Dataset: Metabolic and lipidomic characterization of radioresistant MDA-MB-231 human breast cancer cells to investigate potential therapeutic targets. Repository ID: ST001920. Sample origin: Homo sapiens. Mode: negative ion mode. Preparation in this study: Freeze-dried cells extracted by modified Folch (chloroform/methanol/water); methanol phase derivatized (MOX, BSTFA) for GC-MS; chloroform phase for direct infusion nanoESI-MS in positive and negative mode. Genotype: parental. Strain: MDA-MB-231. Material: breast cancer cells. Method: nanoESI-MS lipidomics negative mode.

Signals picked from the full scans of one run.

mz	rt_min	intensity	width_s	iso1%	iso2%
583.3	0.02	4.2e3	1	-	-
637.3	0.02	2.3e3	3	-	-
807.4	0.02	6.0e3	9	-	-
758.2	0.02	4.7e3	4	-	-
849.5	0.02	2.2e3	3	-	-
1059.8	0.02	2.7e3	2	-	-
787.6	0.02	5.5e3	1	-	-
540.2	0.02	4.1e3	2	-	-
1088.0	0.02	2.9e3	3	-	-
591.4	0.02	2.6e3	1	-	-
618.2	0.02	2.2e3	1	-	-
622.8	0.03	2.3e3	3	-	-
590.4	0.03	3.0e3	1	-	-
773.5	0.03	2.4e3	4	-	-
818.6	0.03	4.7e3	1	-	-
1086.6	0.03	2.7e3	6	-	-
568.2	0.03	6.0e3	4	-	-
863.8	0.03	5.1e3	1	-	-
886.5	0.03	5.0e3	4	-	-
567.9	0.03	5.0e3	2	-	-
576.0	0.03	3.4e3	6	59	-
632.0	0.03	3.1e3	5	-	-
774.7	0.03	2.3e3	1	-	-
1037.6	0.03	2.2e3	1	-	-
534.5	0.04	5.7e3	1	-	-
613.3	0.04	2.7e3	1	-	-
600.0	0.04	2.6e3	1	-	-
626.3	0.04	2.4e3	4	-	-
1089.5	0.04	2.4e3	7	-	-
833.0	0.04	2.3e3	2	-	-
1067.1	0.04	2.2e3	2	-	-
887.0	0.04	4.1e3	1	-	-
615.6	0.04	3.7e3	3	-	-
569.0	0.04	2.6e3	5	-	-
588.0	0.04	5.1e3	5	-	-
560.0	0.04	4.3e3	3	-	-
818.4	0.04	4.1e3	3	-	-
809.5	0.04	3.6e3	10	-	-
864.4	0.04	2.7e3	4	-	-
557.0	0.04	4.7e3	4	-	-
1066.5	0.04	3.4e3	6	-	-
580.9	0.04	3.2e3	4	-	-
556.6	0.05	3.7e3	2	-	-
578.1	0.05	5.6e3	6	-	-
593.5	0.05	3.0e3	3	-	-
1062.4	0.05	2.7e3	3	-	-
749.6	0.05	2.6e3	4	-	-
790.4	0.05	4.4e3	4	-	-
618.1	0.05	3.1e3	3	-	-
776.5	0.05	2.6e3	4	-	-
886.6	0.05	5.5e3	2	-	-
809.1	0.05	3.9e3	2	-	-
591.2	0.05	3.1e3	9	-	-
1064.6	0.05	2.9e3	4	-	-
539.3	0.05	5.8e3	1	-	-
861.6	0.05	5.2e3	3	-	-
1012.7	0.05	2.5e3	2	-	-
748.5	0.06	5.8e3	3	-	-
746.6	0.06	3.6e3	3	-	-
1036.0	0.06	2.7e3	1	79	-
623.9	0.06	2.3e3	4	-	-
621.8	0.06	2.2e3	6	-	-
761.6	0.06	4.7e3	2	-	-
790.7	0.06	4.2e3	3	-	-
613.7	0.06	3.5e3	1	-	-
844.4	0.06	3.0e3	4	-	-
776.6	0.06	2.8e3	3	64	-
773.6	0.06	2.5e3	7	-	-
781.7	0.06	2.4e3	2	-	-
592.8	0.06	2.2e3	1	-	-
785.1	0.06	5.7e3	3	-	-
836.5	0.06	4.6e3	10	-	-
631.0	0.06	2.8e3	7	-	-
835.0	0.06	2.6e3	1	-	-
1066.0	0.06	2.5e3	4	-	-
576.5	0.06	2.3e3	1	-	-
612.7	0.06	4.9e3	2	-	-
864.6	0.06	4.0e3	6	-	-
831.9	0.06	3.1e3	2	-	-
1040.5	0.06	2.8e3	4	-	-
602.1	0.06	2.8e3	1	-	-
744.6	0.06	2.3e3	5	-	-
883.8	0.06	2.2e3	1	-	-
578.2	0.06	4.2e3	1	-	-
511.0	0.07	5.5e3	6	-	-
634.9	0.07	2.5e3	7	-	-
582.2	0.07	4.9e3	6	-	-
560.0	0.07	4.3e3	3	-	-
648.2	0.07	2.7e3	6	-	-
610.1	0.07	6.2e3	6	-	-
835.8	0.07	4.6e3	1	-	-
618.0	0.07	3.1e3	5	-	-
831.5	0.07	2.8e3	8	-	-
569.2	0.07	2.8e3	6	-	-
599.8	0.07	2.5e3	7	-	-
773.8	0.07	2.5e3	2	-	-
1068.9	0.07	2.6e3	2	-	-
762.6	0.07	2.5e3	3	-	-
745.6	0.07	2.2e3	8	-	-
593.3	0.08	3.6e3	6	-	-
809.1	0.08	3.6e3	3	-	-
816.5	0.08	3.2e3	2	-	-
1062.6	0.08	2.4e3	11	-	-
616.2	0.08	5.7e3	1	-	-
609.7	0.08	4.9e3	6	-	-
789.1	0.08	4.5e3	1	-	-
510.2	0.08	3.4e3	7	-	-
833.4	0.08	3.2e3	6	-	-
837.5	0.08	2.9e3	6	-	-
639.7	0.08	2.6e3	5	-	-
1014.5	0.08	2.6e3	8	-	-
599.7	0.08	2.6e3	1	-	-
637.1	0.08	2.5e3	9	-	-
599.2	0.08	2.2e3	6	-	-
818.4	0.08	4.5e3	4	-	-
508.3	0.08	3.1e3	4	-	-
834.7	0.08	2.9e3	2	-	-
1042.5	0.08	2.7e3	5	90	-
1064.0	0.08	2.4e3	2	-	-
583.3	0.08	5.2e3	1	-	-
718.6	0.08	4.8e3	4	-	-
616.7	0.08	3.9e3	2	-	-
889.6	0.08	3.3e3	3	-	-
810.8	0.08	3.2e3	2	-	-
834.2	0.08	3.0e3	5	-	-
844.7	0.08	2.9e3	1	-	-
611.4	0.08	5.0e3	3	-	-
508.6	0.08	4.3e3	2	-	-
581.8	0.08	3.5e3	3	-	-
507.0	0.08	3.2e3	8	-	-
614.9	0.08	2.5e3	3	-	-
791.4	0.08	2.4e3	6	-	-
552.2	0.09	3.8e3	4	-	-
776.5	0.09	3.5e3	5	-	-
1063.4	0.09	2.9e3	2	-	-
532.7	0.09	2.2e3	2	-	-
621.0	0.09	2.2e3	3	-	-
596.4	0.09	6.3e3	2	-	-
616.0	0.09	5.2e3	8	-	-
593.8	0.09	5.1e3	1	-	-
630.9	0.09	3.8e3	7	-	-
623.1	0.09	2.7e3	4	-	-
1038.7	0.09	2.5e3	8	-	-
641.3	0.09	2.3e3	4	-	-
551.3	0.09	3.7e3	6	-	-
540.2	0.09	3.6e3	9	-	-
600.3	0.09	3.0e3	3	59	-
774.5	0.09	2.8e3	5	-	-
883.5	0.09	2.8e3	9	78	-
642.1	0.09	2.5e3	1	-	-
619.0	0.09	2.3e3	9	-	-
1088.4	0.09	2.3e3	6	-	-
1036.9	0.09	2.2e3	1	-	-
636.7	0.09	2.2e3	11	-	-
583.1	0.09	6.3e3	6	-	-
583.8	0.09	5.8e3	3	-	-
534.3	0.09	4.4e3	4	-	-
831.6	0.09	3.1e3	4	-	-
608.9	0.09	6.3e3	1	-	-
580.7	0.09	2.5e3	2	-	-
1061.0	0.09	2.2e3	5	-	-
722.8	0.09	2.2e3	4	55	-
775.6	0.10	4.1e3	3	-	-
819.4	0.10	3.4e3	4	-	-
716.6	0.10	2.9e3	5	-	-
814.6	0.10	2.6e3	2	62	-
857.5	0.10	2.5e3	6	-	-
732.2	0.10	2.2e3	2	-	-
508.8	0.10	6.2e3	2	-	-
790.3	0.10	4.1e3	7	-	-
807.1	0.10	3.9e3	3	-	-
613.9	0.10	3.6e3	1	-	-
810.8	0.10	2.7e3	4	-	-
861.2	0.10	2.6e3	2	-	-
764.4	0.10	2.3e3	4	-	-
783.1	0.10	2.3e3	1	-	-
773.8	0.10	2.2e3	2	-	-
556.8	0.10	4.4e3	6	-	-
596.5	0.10	4.4e3	1	62	-
776.7	0.10	4.2e3	2	41	-
808.5	0.10	4.1e3	4	-	-
612.5	0.10	4.1e3	1	-	-
567.5	0.10	4.0e3	2	-	-
549.0	0.10	2.9e3	6	-	-
635.2	0.10	2.4e3	3	-	-
1099.0	0.10	2.2e3	3	-	-
719.5	0.10	2.8e3	3	-	-
624.2	0.10	2.7e3	7	-	-
721.5	0.10	2.3e3	2	-	-
835.6	0.11	6.3e3	3	-	-
578.2	0.11	5.3e3	4	-	-
589.1	0.11	4.6e3	7	-	-
873.6	0.11	2.9e3	2	-	-
649.2	0.11	2.5e3	5	-	-
813.5	0.11	2.2e3	5	-	-
511.1	0.11	5.6e3	7	-	-
759.1	0.11	4.1e3	9	-	-
810.4	0.11	3.9e3	11	-	-
634.9	0.11	2.9e3	11	-	-
615.2	0.11	2.9e3	5	-	-
